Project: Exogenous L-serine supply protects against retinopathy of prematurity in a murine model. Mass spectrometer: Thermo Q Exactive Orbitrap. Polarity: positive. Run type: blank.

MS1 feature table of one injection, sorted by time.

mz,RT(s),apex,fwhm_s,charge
84.6650,1040,6.5e3,11,-
78.3561,1040,6.4e3,37,-
114.1122,1040,5.8e3,26,-
288.2021,1044,7.8e3,40,-
91.0951,1044,5.7e3,29,-
198.9428,1047,1.9e4,232,-
153.0906,1047,6.1e3,16,-
184.1804,1047,6.0e3,17,-
118.0319,1051,7.8e3,161,-
244.1900,1051,6.9e3,123,-
218.1493,1052,6.1e3,58,-
157.0281,1052,5.6e3,12,-
313.2840,1052,5.5e3,30,-
135.1014,1053,5.6e3,69,-
240.9896,1055,8.6e3,241,-
194.1019,1055,6.6e3,12,-
175.9716,1055,5.7e3,12,-
294.8763,1056,5.8e3,8,-
104.0371,1056,5.7e3,43,-
222.0242,1058,6.6e3,111,-
150.1121,1058,5.5e3,27,-
138.0911,1059,6.5e3,94,-
150.0263,1059,6.3e3,94,-
88.4569,1059,5.8e3,129,-
204.0432,1059,5.8e3,8,-
164.9951,1059,5.8e3,16,-
97.0651,1060,8.2e3,240,-
160.9010,1060,7.6e3,25,-
78.9847,1060,6.6e3,201,-
123.0804,1060,6.2e3,11,-
320.2422,1060,6.2e3,81,-
259.1896,1060,6.0e3,31,-
396.9151,1062,1.2e4,220,-
264.0404,1062,7.0e3,26,-
72.0450,1062,6.6e3,33,-
103.0868,1062,6.3e3,23,-
145.1332,1062,6.2e3,45,-
313.9116,1062,5.6e3,14,-
144.9508,1063,2.5e4,81,-
248.1113,1063,5.7e3,25,-
94.0655,1064,8.2e3,103,-
137.0455,1064,6.2e3,16,-
156.1015,1066,6.7e3,91,-
399.3459,1066,5.5e3,10,-
100.0396,1066,5.5e3,103,-
105.9536,1067,4.6e4,26,-
200.0078,1067,8.2e3,229,-
99.0920,1067,8.0e3,122,-
311.2613,1067,6.2e3,48,-
338.8688,1067,6.0e3,15,-
187.1436,1067,5.8e3,58,-
124.1120,1067,5.6e3,23,-
276.9200,1069,1.7e4,230,-
112.0394,1069,6.8e3,51,-
164.1277,1070,4.0e4,21,-
146.9483,1070,1.2e4,70,-
225.0975,1071,1.5e4,450,-
331.0630,1071,7.1e3,65,-
274.2731,1071,7.1e3,48,-
110.0602,1071,7.0e3,37,-
134.1173,1073,1.7e4,23,-
105.0742,1073,6.0e3,26,-
319.0080,1073,5.8e3,12,-
357.1459,1073,5.5e3,23,-
74.0856,1074,9.9e3,48,-
122.0713,1074,9.8e3,74,-
191.1102,1074,5.8e3,21,-
285.0069,1075,8.2e3,227,-
349.0735,1077,3.9e4,273,-
142.9479,1077,2.7e4,290,-
196.9538,1077,1.1e4,288,-
73.0654,1077,6.7e3,114,-
74.1087,1078,1.1e4,19,-
265.0338,1078,6.5e3,49,-
164.1359,1078,6.4e3,100,-
137.1070,1078,6.0e3,72,-
78.3563,1078,6.0e3,73,-
114.1116,1078,5.6e3,45,-
200.0731,1078,5.6e3,25,-
171.0992,1079,6.8e3,40,-
123.0552,1081,2.2e4,44,-
298.9018,1081,1.2e4,256,-
141.0656,1081,6.2e3,23,-
107.0857,1082,7.1e3,30,-
212.1638,1084,6.2e3,32,-
190.0503,1085,1.5e4,278,-
255.0967,1085,1.1e4,26,-
140.0816,1086,6.0e3,19,-
145.0129,1088,2.7e4,29,-
74.1084,1088,1.2e4,166,-
217.9495,1089,7.1e3,193,-
251.0314,1089,6.1e3,92,-
173.1280,1089,5.5e3,25,-
331.0630,1091,5.6e3,26,-
78.3567,1092,6.5e3,19,-
259.1222,1093,6.5e3,133,-
287.2361,1093,6.2e3,28,-
243.2060,1093,5.8e3,40,-
337.9483,1093,5.7e3,7,-
98.0604,1095,6.8e3,55,-
